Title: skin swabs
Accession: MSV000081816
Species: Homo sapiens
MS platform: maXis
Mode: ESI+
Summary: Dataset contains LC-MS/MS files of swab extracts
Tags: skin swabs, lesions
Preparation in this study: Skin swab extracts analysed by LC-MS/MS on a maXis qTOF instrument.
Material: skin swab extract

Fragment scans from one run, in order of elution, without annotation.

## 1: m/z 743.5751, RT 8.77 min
Major (over 33%): 224.9865; 261.2180; 319.2614; 320.2663; 487.3614. Moderate (8 to 33%): 146.0879; 175.1353; 436.3573; 547.3384; 743.5661.

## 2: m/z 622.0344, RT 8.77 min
Major (over 33%): 622.0304. Moderate (8 to 33%): 455.9831; 539.9926. Minor (up to 8%): 97.0714; 227.9061; 228.1161; 248.9151; 269.9387; 289.9488; 291.9352.

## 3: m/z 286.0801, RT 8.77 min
Major (over 33%): 228.1201. Moderate (8 to 33%): 111.1175; 225.1753; 229.1275; 269.1938.

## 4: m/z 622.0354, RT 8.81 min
Major (over 33%): 622.0328. Moderate (8 to 33%): 540.0090; 559.5196. Minor (up to 8%): 117.0919; 227.9271; 349.9597; 415.0937; 415.9654; 508.4354; 619.4016.

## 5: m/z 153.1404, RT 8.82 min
Major (over 33%): 153.1379. Minor (up to 8%): 136.0417; 147.7132.

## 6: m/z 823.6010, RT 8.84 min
Major (over 33%): 823.5916. Minor (up to 8%): 165.1002; 329.1870; 429.2832; 436.2663; 445.2846; 559.5353; 611.4150; 648.6777; 821.6257.

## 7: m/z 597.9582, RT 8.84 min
Major (over 33%): 115.1124; 117.0896; 173.1545; 175.1339. Moderate (8 to 33%): 231.1971; 233.1734; 243.1728; 272.1967; 289.2345; 347.2775.

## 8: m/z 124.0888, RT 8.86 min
Major (over 33%): 124.0866. Minor (up to 8%): 83.0610; 105.9554.

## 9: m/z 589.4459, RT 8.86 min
Major (over 33%): 115.1118; 117.0917; 173.1550; 175.1321; 233.1752. Moderate (8 to 33%): 101.0975; 174.1558; 234.1781; 291.2173. Minor (up to 8%): 349.2546.

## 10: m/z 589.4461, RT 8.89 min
Major (over 33%): 115.1121; 117.0919; 173.1547; 175.1324; 233.1742. Moderate (8 to 33%): 101.0960; 174.1566; 231.1928; 291.2171; 407.2961.

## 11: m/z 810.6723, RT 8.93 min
Major (over 33%): 145.1228; 217.1765; 289.2338; 810.6643. Moderate (8 to 33%): 228.1229; 315.3105; 361.2898; 433.3501; 611.9258; 793.6307.

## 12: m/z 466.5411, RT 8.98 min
Major (over 33%): 83.0593; 135.0020; 206.1454; 211.1055; 214.2463; 298.3357; 301.0644; 303.0472; 373.1260; 464.5205.

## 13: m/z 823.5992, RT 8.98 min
Major (over 33%): 186.1224; 190.9057; 247.1649; 291.0452; 368.7970; 424.0961; 618.9196; 650.4316; 704.2207; 821.5663.

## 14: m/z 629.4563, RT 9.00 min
Major (over 33%): 115.1115; 173.1533. Moderate (8 to 33%): 101.0943; 117.0898; 174.1556; 233.1734; 289.2312; 291.2257; 301.2148; 347.2791.

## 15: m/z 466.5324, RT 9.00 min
Major (over 33%): 466.5342. Moderate (8 to 33%): 101.0954; 167.1517; 214.2595; 228.1123; 282.0742; 302.0364. Minor (up to 8%): 141.1753; 242.0937; 298.3390.

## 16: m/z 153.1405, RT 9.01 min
Major (over 33%): 153.1376. Moderate (8 to 33%): 86.0593.

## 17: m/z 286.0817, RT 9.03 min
Major (over 33%): 228.1201. Moderate (8 to 33%): 80.9454; 157.0421; 199.1800; 227.1145; 228.0685; 228.7468; 284.2997. Minor (up to 8%): 229.1070; 268.2217.

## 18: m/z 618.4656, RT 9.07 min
Major (over 33%): 115.1128; 117.0921; 173.1562; 175.1336. Moderate (8 to 33%): 116.1171; 174.1601; 231.1957; 233.1776; 291.2179; 292.2211.

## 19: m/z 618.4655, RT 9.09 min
Major (over 33%): 115.1137; 117.0918; 173.1540; 175.1334; 233.1764. Moderate (8 to 33%): 101.0962; 174.1563; 231.1990; 291.2161; 349.2540.

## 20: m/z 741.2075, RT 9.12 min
Major (over 33%): 299.0593; 503.1055; 504.1099. Moderate (8 to 33%): 207.0277; 239.0893; 281.0518; 355.0680; 359.0221; 429.0913; 431.0904.

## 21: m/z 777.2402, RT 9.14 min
Major (over 33%): 223.0663; 355.0698; 356.0721; 371.0979. Moderate (8 to 33%): 281.0491; 297.0785; 299.0669; 372.0984; 429.0896; 445.1230.

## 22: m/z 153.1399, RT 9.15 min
Major (over 33%): 153.1395. Moderate (8 to 33%): 110.0695.

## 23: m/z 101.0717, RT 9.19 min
Major (over 33%): 101.0720.

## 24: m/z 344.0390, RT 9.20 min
Major (over 33%): 228.1183. Moderate (8 to 33%): 182.8406; 201.1082; 212.1816; 240.2006; 242.2340; 283.2730; 304.9841; 323.9608; 342.1942.

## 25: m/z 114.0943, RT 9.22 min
Major (over 33%): 114.0939. Moderate (8 to 33%): 113.0741. Minor (up to 8%): 113.1271.

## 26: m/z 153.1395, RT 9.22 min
Major (over 33%): 153.1414. Moderate (8 to 33%): 109.1005.

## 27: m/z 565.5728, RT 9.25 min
Major (over 33%): 118.1155; 254.9657; 282.2774; 299.2980; 310.3101; 362.9832; 563.3110. Moderate (8 to 33%): 175.1344; 299.3384; 483.9871.

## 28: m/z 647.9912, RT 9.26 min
Major (over 33%): 115.1127; 117.0913; 173.1532; 175.1343. Moderate (8 to 33%): 115.0753; 116.1151; 174.1577; 176.1346; 233.1778; 291.2198.

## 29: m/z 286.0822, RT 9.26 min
Major (over 33%): 228.1193. Moderate (8 to 33%): 85.0612; 165.1642; 249.0692; 266.0916; 284.3017. Minor (up to 8%): 215.1282.

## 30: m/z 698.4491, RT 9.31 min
Major (over 33%): 669.4587; 669.9667; 670.4697. Moderate (8 to 33%): 196.8805; 668.3872; 669.5356; 694.6147. Minor (up to 8%): 83.0688; 375.1294; 498.9647.

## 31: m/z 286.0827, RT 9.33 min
Major (over 33%): 115.0987; 228.1202. Moderate (8 to 33%): 111.1202; 172.1713; 173.1108; 205.1395; 240.1168; 284.2791. Minor (up to 8%): 228.2023.

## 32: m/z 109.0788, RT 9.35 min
Major (over 33%): 109.0743. Moderate (8 to 33%): 108.9512; 109.1119. Minor (up to 8%): 109.5714.

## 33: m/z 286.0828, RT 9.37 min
Major (over 33%): 228.1174. Moderate (8 to 33%): 220.8663; 226.0908; 286.0845. Minor (up to 8%): 204.1116.

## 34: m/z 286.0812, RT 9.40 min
Major (over 33%): 228.1198. Moderate (8 to 33%): 150.1323; 228.0843; 229.1235; 229.1562; 244.9673; 259.9807; 267.2760; 286.0772.

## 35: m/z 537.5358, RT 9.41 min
Major (over 33%): 282.2840; 299.3144; 537.5384. Moderate (8 to 33%): 175.1191; 228.1145; 269.3011; 273.7684; 277.0606; 355.0934; 471.8216.

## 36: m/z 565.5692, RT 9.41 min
Major (over 33%): 104.1188; 228.1197; 282.2744; 283.2779; 298.3417; 299.3037; 310.2853; 310.3137; 311.3094; 522.5184.

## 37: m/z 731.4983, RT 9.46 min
Major (over 33%): 698.4890; 698.9891. Moderate (8 to 33%): 175.1364; 359.2712; 367.2727; 435.2162; 617.5150; 686.4551; 699.5193; 727.4461.

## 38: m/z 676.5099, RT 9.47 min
Major (over 33%): 115.1132; 117.0906; 173.1533; 175.1336; 233.1725. Moderate (8 to 33%): 101.0945; 234.1785; 291.2168; 292.2137; 349.2513.

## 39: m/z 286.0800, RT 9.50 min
Major (over 33%): 228.1222. Moderate (8 to 33%): 169.1562; 220.1224; 228.0812; 230.1266; 261.8971; 284.2202. Minor (up to 8%): 286.0829.

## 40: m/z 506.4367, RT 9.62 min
Major (over 33%): 113.1341; 183.2090; 254.2498; 282.2814. Moderate (8 to 33%): 128.1518; 265.1993; 265.2494; 266.1947; 299.2997; 469.4038.

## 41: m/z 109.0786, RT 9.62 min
Major (over 33%): 109.0785. Minor (up to 8%): 77.6518.

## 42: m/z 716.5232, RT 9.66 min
Major (over 33%): 115.1126; 173.1543; 231.1972; 233.1759. Moderate (8 to 33%): 117.0930; 175.1363; 214.1530; 243.1781; 301.2133; 347.2835.

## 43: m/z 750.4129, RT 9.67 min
Major (over 33%): 709.3829; 710.3896; 711.3766. Moderate (8 to 33%): 487.1751; 693.3510; 750.4057. Minor (up to 8%): 431.2568; 653.3179; 694.3657; 712.3769.

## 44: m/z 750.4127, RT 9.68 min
Major (over 33%): 709.3779; 711.3740. Moderate (8 to 33%): 693.3523; 694.3550; 710.3763; 712.3763; 750.4073. Minor (up to 8%): 331.1456; 695.3608; 748.2515.

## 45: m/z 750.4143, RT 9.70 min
Major (over 33%): 709.3729; 710.3826; 711.3743. Moderate (8 to 33%): 693.3477; 694.3539; 712.3857. Minor (up to 8%): 447.1388; 653.3178; 695.3404; 719.5071.

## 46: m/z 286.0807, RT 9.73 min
Major (over 33%): 228.1185. Moderate (8 to 33%): 80.9476; 112.1175; 213.0249; 218.0735; 229.1236; 241.1456; 284.2173; 284.3354.

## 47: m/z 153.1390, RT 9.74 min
Major (over 33%): 153.1376. Moderate (8 to 33%): 94.0684.

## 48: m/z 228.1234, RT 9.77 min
Major (over 33%): 228.1203. Minor (up to 8%): 114.9822; 141.9797; 145.9524; 191.1758.

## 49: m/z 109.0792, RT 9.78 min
Major (over 33%): 108.0785; 109.0749.

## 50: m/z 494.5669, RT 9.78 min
Major (over 33%): 194.0356; 205.0996; 228.1200; 229.1278; 270.3099; 286.0774; 288.0715; 289.8011; 435.0321; 451.9444.

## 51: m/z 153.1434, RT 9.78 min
Major (over 33%): 112.0459; 124.0871.

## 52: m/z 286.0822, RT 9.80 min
Major (over 33%): 228.1211. Moderate (8 to 33%): 80.9519; 174.0846; 239.1092; 243.1234; 246.0728; 281.8781; 284.1753; 284.2188. Minor (up to 8%): 269.0940.

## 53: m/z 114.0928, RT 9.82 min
Major (over 33%): 114.0884. Moderate (8 to 33%): 113.0751; 114.0356.

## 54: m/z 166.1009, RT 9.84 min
Major (over 33%): 124.0864; 166.0992. Moderate (8 to 33%): 82.9461; 122.0646; 123.1158; 149.0788; 150.0746.

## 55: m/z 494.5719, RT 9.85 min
Major (over 33%): 101.0685; 185.1882; 228.1321; 229.1286; 239.0542; 270.3336; 273.7949; 289.7831; 441.7848; 489.8049.

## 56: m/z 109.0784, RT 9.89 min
Major (over 33%): 109.0752. Moderate (8 to 33%): 80.9424; 98.9524.

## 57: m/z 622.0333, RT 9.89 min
Major (over 33%): 622.0319. Moderate (8 to 33%): 245.9233; 260.1841; 351.9792; 414.9817; 429.2780; 461.3975; 507.3591; 540.0044; 619.4464.

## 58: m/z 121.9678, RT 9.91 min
Major (over 33%): 121.9664. Moderate (8 to 33%): 103.9559. Minor (up to 8%): 104.9635.

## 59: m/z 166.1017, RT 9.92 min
Major (over 33%): 124.0872; 166.1034. Moderate (8 to 33%): 125.0838; 125.1284; 136.1013; 141.0599; 148.0807. Minor (up to 8%): 82.9439.

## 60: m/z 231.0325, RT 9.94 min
Major (over 33%): 171.9943. Moderate (8 to 33%): 148.9780; 158.9751; 173.9914; 231.0305. Minor (up to 8%): 159.0049; 181.0033.
